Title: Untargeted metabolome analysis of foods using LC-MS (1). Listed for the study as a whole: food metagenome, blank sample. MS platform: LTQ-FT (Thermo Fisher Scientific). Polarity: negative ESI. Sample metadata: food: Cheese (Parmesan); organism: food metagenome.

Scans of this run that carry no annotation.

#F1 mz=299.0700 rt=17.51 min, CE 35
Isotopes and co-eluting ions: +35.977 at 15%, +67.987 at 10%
128.006 (0.07), 149.964 (0.06), 167.117 (0.05), 207.034 (0.43), 230.949 (0.04), 251.196 (0.37), 255.041 (0.21), 281.173 (1.00)

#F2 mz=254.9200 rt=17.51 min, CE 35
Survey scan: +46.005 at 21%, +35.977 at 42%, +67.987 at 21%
197.002 (1.00)

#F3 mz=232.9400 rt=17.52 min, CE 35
174.973 (0.09), 189.068 (0.05), 197.042 (1.00), 215.047 (0.08)

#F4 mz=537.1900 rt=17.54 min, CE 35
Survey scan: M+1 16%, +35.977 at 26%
219.838 (0.04), 418.260 (0.06), 436.184 (1.00), 468.858 (0.07), 478.978 (0.05), 491.075 (0.07), 500.980 (0.05), 519.033 (0.05)

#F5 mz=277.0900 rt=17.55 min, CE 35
128.002 (1.00), 147.931 (0.06), 208.821 (0.24), 217.131 (0.04), 233.058 (0.04), 241.083 (0.04), 259.057 (0.65)

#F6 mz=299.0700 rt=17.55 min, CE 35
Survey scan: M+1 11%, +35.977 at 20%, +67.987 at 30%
127.959 (0.05), 150.010 (0.04), 207.113 (0.33), 251.087 (0.43), 255.189 (0.22), 281.116 (1.00)

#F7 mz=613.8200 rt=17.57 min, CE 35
227.201 (0.12), 247.131 (0.17), 270.821 (0.13), 272.976 (0.32), 347.700 (0.26), 357.882 (0.09), 389.167 (0.06), 401.679 (0.53), 406.089 (0.20), 408.849 (0.20), 439.284 (0.74), 443.404 (0.13), 465.163 (0.22), 473.162 (0.05), 479.835 (0.48), 482.117 (0.15), 484.173 (0.17), 498.195 (0.14), 499.138 (0.11), 501.102 (0.14), 501.841 (0.17), 524.160 (0.51), 528.576 (0.11), 537.720 (0.14), 549.995 (0.12), 552.866 (0.10), 556.025 (0.38), 567.035 (0.60), 568.013 (0.19), 575.700 (0.64), 577.530 (1.00), 578.254 (0.32)

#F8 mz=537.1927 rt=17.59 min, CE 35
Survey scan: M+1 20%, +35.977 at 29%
418.296 (0.09), 436.216 (1.00), 491.003 (0.06), 501.004 (0.06)

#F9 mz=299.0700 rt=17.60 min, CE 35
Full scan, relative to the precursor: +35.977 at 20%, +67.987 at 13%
127.942 (0.07), 167.021 (0.05), 207.101 (0.44), 233.034 (0.04), 239.031 (0.04), 251.080 (0.54), 255.144 (0.24), 263.038 (0.05), 281.165 (1.00)

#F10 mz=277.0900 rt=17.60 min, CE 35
128.017 (1.00), 208.873 (0.27), 217.075 (0.07), 241.112 (0.07), 259.139 (0.71)

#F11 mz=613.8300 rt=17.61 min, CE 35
231.117 (0.04), 261.137 (0.08), 335.702 (0.06), 367.904 (0.04), 375.154 (0.16), 388.126 (0.06), 397.377 (0.04), 401.741 (0.12), 404.697 (0.05), 439.460 (0.06), 449.108 (0.11), 467.995 (0.06), 479.038 (0.08), 486.262 (0.11), 496.915 (0.05), 498.217 (0.07), 498.970 (0.13), 500.926 (0.54), 511.809 (0.28), 512.661 (0.04), 518.714 (0.11), 524.206 (0.06), 525.624 (0.11), 537.831 (0.11), 539.431 (0.08), 544.889 (0.42), 545.828 (0.45), 546.537 (0.07), 567.073 (0.95), 568.099 (0.38), 574.989 (0.12), 576.106 (0.20), 576.878 (1.00), 577.940 (0.69)

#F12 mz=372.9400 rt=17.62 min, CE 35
117.070 (0.05), 175.035 (0.05), 177.055 (0.09), 203.134 (0.25), 255.131 (0.07), 257.005 (0.07), 261.102 (0.08), 282.085 (0.04), 299.177 (0.16), 301.054 (0.15), 312.942 (0.07), 315.067 (0.53), 327.071 (0.10), 328.975 (0.08), 335.169 (0.04), 336.819 (1.00), 354.346 (0.05), 355.112 (0.06)

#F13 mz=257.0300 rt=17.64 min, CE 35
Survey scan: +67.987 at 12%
116.967 (1.00), 139.019 (0.05), 145.129 (0.05), 196.872 (0.43), 199.058 (0.35)

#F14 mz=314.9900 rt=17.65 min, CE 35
146.072 (0.04), 174.987 (0.05), 196.924 (0.25), 203.045 (0.18), 257.084 (0.08), 279.018 (1.00)

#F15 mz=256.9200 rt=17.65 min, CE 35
116.986 (1.00), 138.990 (0.09), 157.047 (0.04), 197.002 (0.48), 199.001 (0.46), 212.110 (0.07)

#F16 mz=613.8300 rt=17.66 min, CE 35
245.197 (0.05), 257.128 (0.08), 357.259 (0.06), 367.983 (0.06), 372.949 (0.20), 401.974 (0.09), 409.080 (0.19), 436.279 (0.15), 440.075 (0.36), 476.904 (0.13), 479.915 (0.19), 487.029 (0.37), 494.247 (0.26), 496.455 (0.63), 497.270 (0.07), 498.026 (0.08), 524.104 (0.20), 527.220 (0.12), 545.155 (0.53), 546.032 (0.12), 553.992 (0.25), 567.147 (0.07), 568.035 (0.36), 575.154 (0.30), 576.142 (0.16), 577.147 (0.34), 578.254 (1.00), 595.204 (0.09)

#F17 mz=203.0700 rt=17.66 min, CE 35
95.929 (0.08), 113.941 (0.05), 184.958 (1.00)

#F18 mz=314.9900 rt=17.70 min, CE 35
145.884 (0.05), 174.852 (0.07), 196.933 (0.18), 203.049 (0.23), 254.996 (0.04), 256.986 (0.14), 269.107 (0.05), 278.959 (1.00)

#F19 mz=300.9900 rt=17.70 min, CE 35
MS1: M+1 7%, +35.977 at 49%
139.011 (0.05), 232.962 (0.11), 254.876 (0.05), 257.059 (0.13), 282.975 (1.00)

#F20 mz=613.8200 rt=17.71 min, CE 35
261.087 (0.37), 341.980 (0.04), 371.251 (0.29), 399.936 (0.07), 443.923 (0.07), 464.380 (0.14), 467.130 (0.12), 468.127 (0.22), 485.099 (0.11), 488.120 (0.17), 494.468 (0.06), 495.450 (0.07), 496.350 (0.15), 497.173 (0.12), 498.046 (1.00), 499.186 (0.05), 500.735 (0.20), 511.330 (0.11), 523.176 (0.12), 524.047 (0.16), 525.459 (0.11), 528.187 (0.14), 537.859 (0.08), 545.008 (0.27), 545.725 (0.33), 553.009 (0.18), 567.191 (0.45), 569.165 (0.18), 574.997 (0.30), 577.050 (0.46), 578.159 (0.27), 595.676 (0.11)

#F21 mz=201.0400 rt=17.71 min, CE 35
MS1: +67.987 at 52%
86.905 (0.09), 126.992 (0.37), 128.999 (0.62), 138.854 (0.05), 157.055 (1.00), 163.098 (0.09), 171.087 (0.09), 172.989 (0.19), 183.075 (0.27), 185.112 (0.17), 197.007 (0.10)

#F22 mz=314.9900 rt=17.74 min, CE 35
196.972 (0.16), 203.081 (0.17), 255.024 (0.05), 257.076 (0.13), 279.114 (1.00), 297.069 (0.04)

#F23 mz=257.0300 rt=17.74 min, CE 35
116.945 (1.00), 139.059 (0.05), 197.026 (0.43), 199.023 (0.53), 238.954 (0.07)

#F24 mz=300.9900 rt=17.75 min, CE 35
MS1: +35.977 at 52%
232.943 (0.12), 254.943 (0.08), 257.061 (0.15), 283.008 (1.00)

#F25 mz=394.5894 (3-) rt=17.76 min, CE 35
226.197 (0.08), 269.021 (0.08), 283.072 (0.05), 319.280 (0.04), 326.955 (0.27), 335.307 (0.04), 336.921 (0.08), 349.160 (0.04), 359.088 (1.00), 377.064 (0.10)

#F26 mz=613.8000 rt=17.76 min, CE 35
228.079 (0.10), 261.237 (0.30), 346.325 (0.06), 399.961 (0.12), 438.906 (0.06), 441.759 (0.07), 463.859 (0.08), 466.461 (0.08), 473.953 (0.09), 481.969 (0.16), 483.064 (0.25), 487.073 (0.05), 488.089 (0.45), 495.000 (0.14), 498.078 (0.06), 499.131 (0.12), 500.360 (0.10), 502.987 (0.06), 522.724 (0.17), 540.137 (0.07), 545.092 (0.27), 545.784 (0.10), 555.023 (0.08), 556.053 (0.48), 567.110 (1.00), 568.124 (0.29), 575.165 (0.42), 575.921 (0.24), 577.094 (0.77), 577.981 (0.20), 595.930 (0.21)

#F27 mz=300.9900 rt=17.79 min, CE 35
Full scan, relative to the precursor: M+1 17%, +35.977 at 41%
139.054 (0.06), 233.053 (0.15), 254.895 (0.10), 257.113 (0.23), 283.095 (1.00), 284.078 (0.05)

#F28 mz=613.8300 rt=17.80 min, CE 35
315.132 (0.15), 330.306 (0.17), 357.183 (0.12), 367.061 (0.19), 386.938 (0.16), 432.903 (0.27), 444.923 (0.13), 456.714 (0.07), 469.907 (0.07), 472.028 (0.08), 481.313 (0.67), 482.936 (0.08), 484.268 (0.13), 486.196 (0.20), 495.920 (0.10), 497.343 (0.15), 522.916 (0.15), 529.068 (0.79), 545.473 (0.96), 546.109 (0.58), 567.070 (0.70), 568.000 (1.00), 574.958 (0.40), 575.917 (0.74), 577.169 (0.56), 577.792 (0.34), 580.006 (0.18)

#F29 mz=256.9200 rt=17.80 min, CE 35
116.999 (1.00), 139.044 (0.06), 189.054 (0.07), 197.017 (0.43), 198.963 (0.44), 212.131 (0.07), 213.059 (0.05), 239.056 (0.08)

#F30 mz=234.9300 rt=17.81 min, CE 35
116.955 (0.09), 167.017 (0.06), 174.987 (0.09), 177.036 (0.09), 196.990 (0.87), 198.986 (1.00)

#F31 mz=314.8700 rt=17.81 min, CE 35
174.891 (0.04), 197.023 (0.14), 203.069 (0.19), 255.049 (0.06), 257.060 (0.11), 278.985 (1.00)

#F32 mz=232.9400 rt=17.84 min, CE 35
116.913 (0.08), 173.054 (0.06), 175.016 (0.12), 196.912 (1.00), 215.146 (0.05)

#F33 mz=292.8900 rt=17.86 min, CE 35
156.972 (0.05), 229.213 (0.04), 242.065 (0.12), 254.919 (0.58), 256.983 (1.00), 275.105 (0.29)

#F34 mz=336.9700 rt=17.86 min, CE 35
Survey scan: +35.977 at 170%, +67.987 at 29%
145.899 (0.19), 200.977 (0.26), 206.825 (0.07), 208.886 (0.06), 246.177 (0.07), 247.065 (0.07), 268.958 (0.77), 277.260 (0.05), 279.065 (0.59), 291.020 (0.14), 299.148 (0.48), 301.135 (1.00), 319.026 (0.10)

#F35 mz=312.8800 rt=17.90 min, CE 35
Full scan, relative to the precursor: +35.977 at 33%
92.873 (0.45), 116.852 (0.10), 197.098 (0.12), 200.999 (1.00), 222.069 (0.04), 245.054 (0.54), 250.245 (0.04), 253.266 (0.11), 254.881 (0.36), 266.989 (0.26), 268.113 (0.07), 274.844 (0.14), 293.753 (0.09), 296.073 (0.08)

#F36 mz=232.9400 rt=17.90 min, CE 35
175.021 (0.11), 196.948 (1.00)

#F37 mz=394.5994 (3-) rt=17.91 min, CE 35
199.019 (0.05), 203.117 (0.04), 268.911 (0.12), 275.298 (0.05), 327.053 (0.46), 337.169 (0.07), 348.576 (0.06), 359.144 (1.00)

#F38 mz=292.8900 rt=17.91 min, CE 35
156.986 (0.07), 224.227 (0.04), 224.957 (0.06), 235.044 (0.11), 249.157 (0.06), 254.981 (0.39), 256.908 (1.00), 275.069 (0.27)

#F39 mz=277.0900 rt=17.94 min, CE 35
128.025 (1.00), 208.933 (0.34), 217.154 (0.10), 233.101 (0.05), 241.125 (0.09), 259.061 (0.85)

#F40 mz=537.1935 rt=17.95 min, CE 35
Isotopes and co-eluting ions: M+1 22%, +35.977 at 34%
418.132 (0.07), 421.006 (0.06), 436.174 (1.00), 491.113 (0.04), 500.875 (0.15)
